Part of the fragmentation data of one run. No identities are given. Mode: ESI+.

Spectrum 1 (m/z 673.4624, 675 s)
strong (>30%): 117.0951 175.1390 389.2495 447.2931 505.3321 563.3723 621.4179 669.9512 670.2071 670.4540 670.7027 670.9490 671.1993 671.4420

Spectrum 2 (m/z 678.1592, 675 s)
strong (>30%): 467.3109 674.6989 674.9524 675.2040
medium (5-30%): 117.0958 380.2497 389.2550 409.2702 438.2884 447.2935 496.3294 505.3349 621.4161 675.4537

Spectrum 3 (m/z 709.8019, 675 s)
strong (>30%): 686.8049 687.1393 687.4741 687.8098 706.1497 706.4869 706.8212
medium (5-30%): 688.1448 688.4705 707.1566 707.4750 707.7217 707.9697 708.2261

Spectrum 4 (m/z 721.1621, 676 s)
strong (>30%): 721.1613
medium (5-30%): 117.0961 431.2805 438.2902 447.2937 460.3053 489.3218 491.3193 505.3351 621.4206 679.4614
weak (<5%): 467.3120 496.3308 563.3743

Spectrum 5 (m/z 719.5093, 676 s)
strong (>30%): 117.0961 175.1374 389.2553 409.2717 431.2786 438.2881 447.2942 460.3021 467.3107 505.3344 607.4036 621.4197 679.4595 716.4911

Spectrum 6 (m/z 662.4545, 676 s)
strong (>30%): 115.0795 117.0969 226.9540 461.2980 467.8096 490.3128 562.3656 621.4153 659.1915 659.4539 659.9328 660.1974 660.4404 660.6932

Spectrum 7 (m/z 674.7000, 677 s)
strong (>30%): 674.6999
medium (5-30%): 87.0502 117.0949 157.1257 175.1363 389.2502 409.2720 438.2867 447.2920 467.3130 505.3348 525.3535 563.3766 621.4155

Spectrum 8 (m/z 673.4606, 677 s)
strong (>30%): 117.0953 175.1361 389.2529 447.2893 505.3367 563.3755 669.9457 670.2069 670.4547 670.7078 670.9537
medium (5-30%): 87.0489 108.0892 460.3030

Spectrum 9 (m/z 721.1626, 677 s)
strong (>30%): 721.1622
medium (5-30%): 117.0962 438.2878 447.2930 460.3033 679.4600
weak (<5%): 409.2712 431.2815 433.2799 467.3111 489.3245 491.3207 505.3357 518.3444

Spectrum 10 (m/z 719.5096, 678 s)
strong (>30%): 117.0961 175.1375 389.2509 402.2610 409.2696 431.2846 433.2811 438.2891 447.2937 460.3044 467.3101 621.4182 665.4485 679.4623

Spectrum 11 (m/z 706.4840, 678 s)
strong (>30%): 706.4861
medium (5-30%): 117.0957 389.2544 409.2712 438.2876 447.2929 467.3113 563.3740 679.4603 686.8040 687.1400 687.4733 687.8087 703.2230

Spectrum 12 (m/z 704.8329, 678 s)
strong (>30%): 686.8063 687.1392 701.4805 701.8151 702.1481 702.4830 703.2286
medium (5-30%): 117.0959 389.2523 447.2955 505.3358 621.4175 679.4608 702.9796

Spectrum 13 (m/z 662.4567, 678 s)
strong (>30%): 99.0851 117.0958 175.1372 226.9560 395.2560 417.2683 467.3120 475.3051 505.3340 519.3344 658.9480 659.4467 659.6859 660.4459

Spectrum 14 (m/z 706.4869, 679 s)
strong (>30%): 706.4885
medium (5-30%): 389.2554 409.2722 438.2929 447.2966 467.3119 496.3337 505.3384 525.3540 621.4203 679.4631 686.8055 687.1409 687.4753

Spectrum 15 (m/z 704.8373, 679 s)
strong (>30%): 409.2720 438.2936 447.2968 467.3127 505.3385 563.3795 621.4195 679.4617 686.8096 687.1410 701.4838 701.8172 702.1511 703.2292

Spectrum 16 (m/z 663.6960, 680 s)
strong (>30%): 663.6962
medium (5-30%): 117.0971 226.9545 409.2708 447.2909 525.3518
weak (<5%): 175.1381 409.7721 446.2860 467.3093 496.3312 505.3232 562.3656 606.3933

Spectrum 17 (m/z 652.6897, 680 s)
strong (>30%): 652.6895
medium (5-30%): 226.9556 403.2489 424.2781 475.3072 497.3260 504.3348 533.3544 649.4312
weak (<5%): 381.2416 432.2715 490.3177 555.3702 562.3671

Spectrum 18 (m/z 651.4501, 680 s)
strong (>30%): 117.0964 402.2621 432.2743 447.2906 504.3355 504.8293 555.3676 569.3799 648.4373 648.6843 648.9332 649.1885 649.4354 651.4434

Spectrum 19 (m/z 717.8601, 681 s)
strong (>30%): 117.0961 389.2542 402.2638 431.2841 438.2924 447.2960 460.3055 467.3123 489.3240 496.3346 505.3384 518.3456 621.4203 679.4615

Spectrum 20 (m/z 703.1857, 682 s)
strong (>30%): 117.0957 380.2500 389.2553 409.2705 438.2913 447.2950 467.3127 496.3346 505.3384 525.3546 563.3784 621.4216 679.4615 701.4805

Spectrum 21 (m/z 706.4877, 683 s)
strong (>30%): 706.4876
medium (5-30%): 380.2488 389.2539 409.2708 438.2917 447.2952 467.3109 496.3317 505.3379 563.3784 621.4200 679.4623
weak (<5%): 467.8136 525.3534

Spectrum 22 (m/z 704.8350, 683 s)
strong (>30%): 117.0962 175.1379 380.2500 389.2540 409.2711 438.2915 447.2961 467.3131 496.3318 505.3371 525.3535 563.3768 621.4209 679.4612

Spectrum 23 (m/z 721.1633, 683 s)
strong (>30%): 721.1635
medium (5-30%): 438.2920
weak (<5%): 117.0966 402.2628 409.2700 431.2839 447.2946 460.3034 467.3108 489.3238 505.3370 518.3463 665.4431 679.4633

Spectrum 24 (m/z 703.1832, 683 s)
strong (>30%): 117.0959 175.1378 380.2506 389.2533 409.2711 438.2908 447.2958 467.3111 496.3326 505.3376 525.3516 563.3791 621.4205 679.4603

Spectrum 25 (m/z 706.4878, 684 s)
strong (>30%): 706.4868
medium (5-30%): 380.2491 389.2529 409.2698 438.2917 447.2948 467.3107 496.3321 505.3358 563.3786 621.4194 679.4610
weak (<5%): 117.0959 525.3542

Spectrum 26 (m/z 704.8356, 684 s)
strong (>30%): 117.0963 175.1381 380.2496 389.2545 409.2695 438.2913 447.2955 467.3105 496.3330 505.3363 525.3535 563.3781 621.4204 679.4623

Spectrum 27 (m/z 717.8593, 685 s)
strong (>30%): 117.0959 175.1380 402.2619 409.2697 431.2840 433.2782 438.2907 447.2954 460.3055 467.3119 489.3225 518.3459 621.4209 679.4617

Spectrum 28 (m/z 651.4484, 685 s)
strong (>30%): 117.0968 175.1374 438.2960 453.2953 489.3258 496.3262 505.3320 511.3380 540.3569 554.3685 563.3782 648.4405 649.4204 651.4475

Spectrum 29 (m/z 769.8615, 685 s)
strong (>30%): 769.8619
medium (5-30%): 438.2940
weak (<5%): 117.0960 175.1371 226.9553 417.2641 447.2936 467.3100 475.3127 504.3278 533.3503 720.8295 721.1616 767.5237

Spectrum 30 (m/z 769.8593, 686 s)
strong (>30%): 769.8599
medium (5-30%): 117.0963
weak (<5%): 380.2499 438.2892 446.2855 447.2940 475.3059 496.3317 504.3249 505.3352 525.3504 562.3677 737.5026 753.4996

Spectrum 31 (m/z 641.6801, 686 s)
strong (>30%): 641.6793
weak (<5%): 133.0916 151.0901 374.2291 424.2763 431.2804 438.2861 453.2948 461.2845 482.3137 489.3204 504.3351 518.3423 540.3566

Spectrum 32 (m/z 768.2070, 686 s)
strong (>30%): 117.0962 157.1276 175.1376 389.2533 447.2938 463.2911 475.3055 504.3294 505.3369 533.3495 621.4189 679.4596 720.8272 737.5005

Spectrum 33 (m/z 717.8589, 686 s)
strong (>30%): 117.0949 175.1380 380.2498 389.2541 409.2676 431.2810 433.2791 438.2893 447.2947 460.3032 467.3098 489.3233 496.3302 549.3611

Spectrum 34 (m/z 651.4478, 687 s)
strong (>30%): 99.0871 389.2567 402.2543 417.2674 438.2936 447.2920 467.3063 482.3154 496.3401 505.3326 525.8596 547.3647 648.4305 651.4426

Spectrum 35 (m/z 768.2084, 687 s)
strong (>30%): 117.0957 175.1373 233.1805 417.2642 446.2855 467.3115 475.3094 504.3274 562.3713 563.3775 679.4589 720.8210 737.5068 753.5011

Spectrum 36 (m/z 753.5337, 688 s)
strong (>30%): 117.0958 409.2678 438.2861 482.3137 496.3331 563.3780 706.1530 706.4869 706.8223 707.1519 709.4727 737.5043 750.5114
medium (5-30%): 679.4606

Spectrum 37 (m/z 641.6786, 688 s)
strong (>30%): 641.6794
medium (5-30%): 117.0947
weak (<5%): 157.1257 438.2960 453.2945 460.3041 482.3175 489.3219 490.3188 496.3340 525.3505 534.3463 548.3563 621.4059

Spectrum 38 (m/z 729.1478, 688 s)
strong (>30%): 706.1519 706.4858 706.8207 707.1547
medium (5-30%): 707.4901 711.2236 725.4932 725.8300 726.1595 727.4735
weak (<5%): 689.4614 707.8198 725.1515 726.8360

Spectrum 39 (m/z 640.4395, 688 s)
strong (>30%): 115.0800 380.2495 431.2878 438.2892 447.2888 467.3141 468.3057 496.3249 519.3380 525.3603 534.3395 554.3795 606.3943 621.4028

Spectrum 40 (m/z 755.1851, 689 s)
strong (>30%): 755.1851
medium (5-30%): 409.2703 482.3188 706.1514 706.4852
weak (<5%): 117.0949 424.2740 447.2951 453.2971 505.3337 511.3375 540.3574 706.8206 709.4702

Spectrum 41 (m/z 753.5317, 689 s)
strong (>30%): 115.0803 117.0960 175.1380 424.2761 438.2896 453.2987 482.3148 496.3285 679.4589 706.1497 706.4846 706.8205 737.5028 750.5051

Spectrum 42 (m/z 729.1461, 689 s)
strong (>30%): 706.1513 706.4869 706.8202 707.1568
medium (5-30%): 707.4897 725.4922 725.8308 726.1642 726.5009 727.4700
weak (<5%): 117.0961 707.8287 710.9752 711.2253

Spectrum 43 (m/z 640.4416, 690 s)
strong (>30%): 87.0488 90.9807 99.0855 117.0960 133.0918 157.1278 371.2508 380.2493 389.2497 402.2650 447.2888 518.3453 554.3704 583.3932

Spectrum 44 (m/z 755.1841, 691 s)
strong (>30%): 755.1837
medium (5-30%): 438.2902 706.4830
weak (<5%): 117.0948 395.2536 409.2688 424.2731 453.2950 482.3177 496.3290 540.3564 563.3782 706.1530 737.5030

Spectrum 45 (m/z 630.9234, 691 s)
strong (>30%): 630.9254
medium (5-30%): 158.9676 226.9550 438.2936 460.3008 496.3310
weak (<5%): 117.0971 409.2738 424.2674 467.3062 489.3218 519.8358 547.3724 563.3790

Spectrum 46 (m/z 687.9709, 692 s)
strong (>30%): 117.0950 175.1391 438.2857 447.2876 467.3094 490.3177 669.9533 670.2040 679.4490 685.4629 685.9540 686.1224 686.2161 686.4549

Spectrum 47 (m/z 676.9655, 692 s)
strong (>30%): 526.3431 674.4504 674.6988 674.9543 675.4547 676.9600
medium (5-30%): 117.0963 409.2694 446.7864 447.2874 460.2988 475.3003 504.3259 621.4139

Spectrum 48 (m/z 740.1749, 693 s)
strong (>30%): 740.1753
medium (5-30%): 117.0949 402.2625 409.2713 438.2884 447.2920 460.3020 489.3212 496.3316 679.4612 721.1595 737.5038
weak (<5%): 505.3380 721.5003

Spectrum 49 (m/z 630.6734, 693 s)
strong (>30%): 630.6730
medium (5-30%): 158.9684 226.9551 409.2669 496.3339
weak (<5%): 90.9837 389.2502 431.2812 438.2942 490.3188 525.3540 554.8731 576.3840 628.7509

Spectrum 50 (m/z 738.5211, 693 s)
strong (>30%): 117.0951 431.2816 438.2885 460.3033 467.3092 489.3240 621.4180 665.4449 679.4593 735.4958 735.8354 736.4908 736.7416 736.9894

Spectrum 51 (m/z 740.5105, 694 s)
strong (>30%): 740.5106
medium (5-30%): 431.2837 460.3022 467.3123 489.3269 737.5001
weak (<5%): 380.2478 402.2631 409.2697 438.2918 447.2950 505.3381 621.4226 679.4591

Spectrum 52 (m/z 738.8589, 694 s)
strong (>30%): 117.0960 402.2655 431.2822 433.2786 438.2907 447.2949 460.3049 467.3090 489.3226 496.3319 518.3450 735.5003 736.7419 736.9982

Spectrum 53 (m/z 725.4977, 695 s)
strong (>30%): 706.1514 706.4865 725.4966
medium (5-30%): 409.2701 438.2898 447.2963 467.3118 496.3340 563.3763 621.4179 679.4603 706.8215 707.1584 721.8318

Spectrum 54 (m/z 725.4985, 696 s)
strong (>30%): 725.4993
medium (5-30%): 380.2478 389.2552 409.2701 438.2918 438.7925 447.2938 467.3119 496.3337 525.3527 679.4644 706.1526 706.4858 706.8226

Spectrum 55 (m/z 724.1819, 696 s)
strong (>30%): 496.3316 706.1510 706.4875 706.8206 720.8274 721.1623 721.4973 721.8284
medium (5-30%): 117.0959 409.2681 438.2901 447.2945 467.3090 505.3351

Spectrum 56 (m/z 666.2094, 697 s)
strong (>30%): 666.2107
medium (5-30%): 117.0954 226.9570 380.2485 389.2520 409.2702 438.2901 446.2870 496.3341 504.3300 525.3564 554.3735 663.4402 663.6935

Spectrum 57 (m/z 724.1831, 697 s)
strong (>30%): 175.1366 409.2692 438.2909 447.2955 467.3131 496.3327 505.3360 525.3515 563.3787 621.4188 679.4628 706.4883 721.1662 721.4976

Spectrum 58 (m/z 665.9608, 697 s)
strong (>30%): 226.9534 663.4438 665.9591
medium (5-30%): 133.0905 380.2526 409.2700 438.2879 467.3102 496.3314 525.3538 554.3710 554.8819 663.6932 663.9503

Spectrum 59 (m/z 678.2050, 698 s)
strong (>30%): 678.2079
medium (5-30%): 431.2746 433.2701 438.2948 439.2791 460.3075 675.4510 675.9562
weak (<5%): 409.2677 410.2609 489.3227 496.3306 526.3484 563.3669

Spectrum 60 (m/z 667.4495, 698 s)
strong (>30%): 667.4501
medium (5-30%): 117.0968 226.9553 380.2487 409.2724 467.3090 483.3163 496.3343 525.3597 533.3474 554.3773 583.3922 591.3904 641.4343

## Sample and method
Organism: Mus musculus
Acquired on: impact
Study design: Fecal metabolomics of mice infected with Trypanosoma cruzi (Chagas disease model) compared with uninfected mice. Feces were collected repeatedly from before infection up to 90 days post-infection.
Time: day 0 post-infection
Method: LC-MS C18 positive ESI, maXis Impact
Material: feces
Treatment: Trypanosoma cruzi infection (CL+Luc)
Latitude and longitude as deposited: 32.84 N, 117.26 W
Extract: 50% methanol
Infection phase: pre
Health: Chagas disease (infected)
Repository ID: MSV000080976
